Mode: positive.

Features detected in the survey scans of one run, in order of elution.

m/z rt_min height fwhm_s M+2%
296.064 0.43 7.1e3 5 -
265.020 0.43 6.1e3 8 -
163.969 0.43 5.5e3 7 -
207.985 0.43 4.6e3 10 -
229.152 0.43 5.9e3 4 -
189.016 0.43 4.2e3 6 -
204.994 0.44 1.5e4 7 -
179.987 0.44 5.7e3 10 -
195.966 0.45 2.3e4 9 -
218.980 0.46 1.5e4 8 -
169.034 0.46 6.0e3 4 -
630.070 0.46 5.7e3 7 -
223.962 0.46 5.6e3 6 -
186.073 0.46 3.7e3 5 -
646.039 0.46 1.6e4 7 8
223.005 0.46 4.1e3 4 -
188.173 0.46 4.1e3 5 -
605.011 0.47 4.3e3 10 -
172.973 0.47 8.0e3 6 -
236.995 0.47 3.9e3 5 -
232.010 0.48 5.8e3 4 -
215.089 0.48 5.4e3 6 -
279.089 0.49 6.1e3 3 -
223.959 0.49 4.7e3 2 -
362.993 0.50 2.6e4 3 -
347.025 0.50 2.3e4 3 -
460.967 0.50 9.8e3 3 -
408.995 0.50 4.7e3 3 -
123.037 0.50 4.3e3 7 -
381.001 0.51 1.2e4 2 -
325.042 0.51 1.1e4 3 -
404.016 0.51 1.0e4 2 -
422.028 0.51 6.3e3 3 -
97.027 0.51 5.7e3 4 -
142.974 0.51 5.2e3 7 -
154.986 0.51 4.8e3 4 -
156.039 0.51 8.1e3 3 -
218.148 0.51 4.5e3 10 -
128.948 0.52 1.8e4 8 -
159.967 0.52 5.7e3 5 -
146.025 0.52 5.3e3 4 -
188.126 0.52 5.2e3 2 -
167.012 0.52 4.2e3 7 -
151.033 0.52 3.7e3 7 -
140.999 0.52 2.2e4 2 -
273.953 0.52 1.8e4 1 -
194.151 0.52 1.6e4 1 -
258.943 0.52 3.8e3 1 -
160.132 0.53 2.7e4 2 -
202.036 0.53 7.6e3 2 -
154.989 0.53 5.0e3 4 -
339.069 0.53 1.2e4 2 -
543.132 0.53 7.7e3 3 -
202.514 0.53 5.5e3 5 -
404.023 0.54 1.7e4 2 -
733.088 0.54 1.4e4 2 -
284.078 0.54 1.3e4 2 -
432.023 0.54 8.1e3 2 -
527.157 0.54 8.0e3 3 -
302.519 0.54 7.5e3 2 -
373.217 0.54 7.1e3 1 -
196.985 0.54 6.3e3 3 -
343.208 0.54 6.3e3 2 -
515.143 0.54 4.6e3 2 -
459.977 0.54 3.7e3 3 -
186.112 0.54 2.6e4 1 -
119.034 0.54 1.7e4 1 -
304.158 0.54 1.5e4 2 -
416.231 0.54 1.3e4 2 -
258.107 0.54 1.2e4 3 -
362.010 0.54 1.2e4 3 -
483.989 0.54 1.1e4 1 -
259.134 0.54 1.1e4 2 -
386.234 0.54 9.8e3 2 -
711.127 0.54 9.3e3 1 -
445.053 0.54 8.4e3 2 -
687.116 0.54 8.3e3 2 -
420.019 0.54 6.7e3 3 -
498.042 0.54 6.6e3 1 -
239.025 0.54 6.0e3 2 -
230.538 0.54 5.4e3 2 -
725.058 0.54 4.8e3 2 -
408.011 0.54 4.5e3 2 -
291.987 0.54 3.9e3 3 -
324.058 0.55 2.7e4 2 -
402.012 0.55 2.3e4 2 -
203.141 0.55 1.8e4 2 -
287.980 0.55 1.3e4 3 -
499.985 0.55 1.1e4 2 -
192.157 0.55 1.0e4 2 -
387.007 0.55 8.9e3 2 -
153.056 0.55 8.0e3 3 -
750.062 0.55 5.1e3 2 -
712.114 0.55 5.0e3 1 -
329.193 0.55 4.3e3 2 -
405.204 0.55 4.3e3 2 -
128.984 0.55 2.0e4 2 -
236.070 0.55 1.2e4 11 -
233.981 0.55 9.0e3 2 -
135.028 0.55 8.4e3 4 -
154.032 0.55 6.5e3 3 -
166.085 0.55 5.5e3 2 -
246.524 0.55 5.2e3 2 -
253.998 0.55 4.7e3 3 -
146.995 0.55 4.7e3 3 -
484.978 0.55 4.3e3 3 -
210.982 0.55 3.9e3 3 -
180.541 0.55 3.7e3 2 -
170.012 0.56 2.7e4 3 -
265.023 0.56 1.5e4 5 -
252.051 0.56 9.1e3 3 -
297.013 0.56 9.1e3 2 -
173.010 0.56 8.5e3 3 -
244.968 0.56 5.6e3 2 -
260.043 0.56 5.2e3 2 -
139.016 0.56 4.6e3 6 -
191.980 0.56 4.4e3 2 -
267.979 0.56 4.3e3 3 -
185.029 0.56 4.1e3 2 -
188.021 0.56 2.2e4 4 -
204.380 0.56 1.4e4 2 -
145.048 0.56 1.3e4 3 -
316.989 0.56 5.4e3 3 -
144.102 0.56 5.0e3 4 -
346.996 0.57 1.3e4 2 -
393.004 0.57 4.8e3 2 -
428.032 0.57 4.1e3 6 -
96.043 0.57 1.4e4 2 -
123.314 0.57 1.3e4 1 -
302.967 0.57 7.4e3 4 -
338.181 0.57 6.4e3 3 -
80.048 0.57 5.3e3 2 -
158.503 0.57 4.4e3 3 -
302.971 0.58 6.8e3 4 -
362.005 0.58 6.4e3 3 -
709.091 0.59 4.2e3 3 -
368.023 0.59 4.0e3 3 -
471.053 0.59 3.8e3 3 -
233.059 0.59 2.8e4 3 -
308.408 0.59 2.7e4 2 -
444.009 0.59 1.9e4 3 -
653.123 0.59 1.1e4 2 -
291.063 0.59 1.0e4 3 -
290.080 0.59 6.8e3 3 -
481.960 0.59 4.5e3 3 -
691.067 0.59 3.7e3 2 -
272.967 0.60 1.5e4 4 -
482.075 0.60 1.4e4 2 -
193.001 0.60 1.3e4 5 -
205.022 0.60 1.0e4 2 -
222.013 0.60 7.5e3 2 -
328.533 0.60 6.2e3 2 -
182.529 0.60 5.2e3 3 -
120.018 0.60 5.1e3 3 -
374.023 0.60 4.8e3 3 -
205.018 0.60 1.1e4 2 -
670.075 0.60 8.5e3 3 -
357.031 0.60 4.1e3 2 -
260.516 0.60 4.0e3 2 -
300.006 0.60 3.8e3 3 -
237.989 0.61 8.7e3 3 -
499.028 0.61 7.2e3 3 -
295.065 0.61 6.2e3 3 -
117.518 0.61 5.9e3 3 -
108.513 0.61 5.3e3 3 -
332.073 0.61 7.6e3 4 -
362.994 0.62 8.6e3 4 -
460.961 0.62 5.3e3 5 -
453.020 0.62 5.2e3 5 -
687.026 0.62 3.7e3 3 -
347.025 0.63 1.9e4 5 -
408.997 0.63 8.8e3 3 -
380.997 0.63 5.2e3 2 -
213.014 0.63 1.2e4 3 -
390.983 0.63 6.5e3 4 -
460.966 0.63 5.8e3 4 -
166.070 0.63 4.7e3 3 -
386.009 0.63 4.3e3 2 -
404.015 0.64 2.0e4 9 -
229.152 0.64 1.2e4 4 -
169.041 0.64 3.7e3 5 -
218.980 0.65 6.7e3 12 -
112.977 0.65 3.8e3 4 -
112.006 0.65 6.0e3 66 -
204.994 0.65 3.7e3 8 -
405.207 0.66 1.5e4 3 -
150.076 0.66 7.6e3 4 -
282.119 0.67 2.1e4 3 -
218.148 0.67 5.4e3 7 -
278.020 0.67 5.3e3 2 -
370.051 0.68 1.2e4 5 -
445.051 0.68 4.4e3 5 -
125.515 0.68 4.1e3 4 -
223.032 0.68 2.6e4 5 -
269.529 0.68 2.0e4 3 -
202.518 0.68 1.9e4 5 -
130.048 0.68 1.3e4 5 -
211.520 0.68 9.8e3 7 -
288.962 0.68 7.3e3 3 -
193.512 0.68 6.8e3 5 -
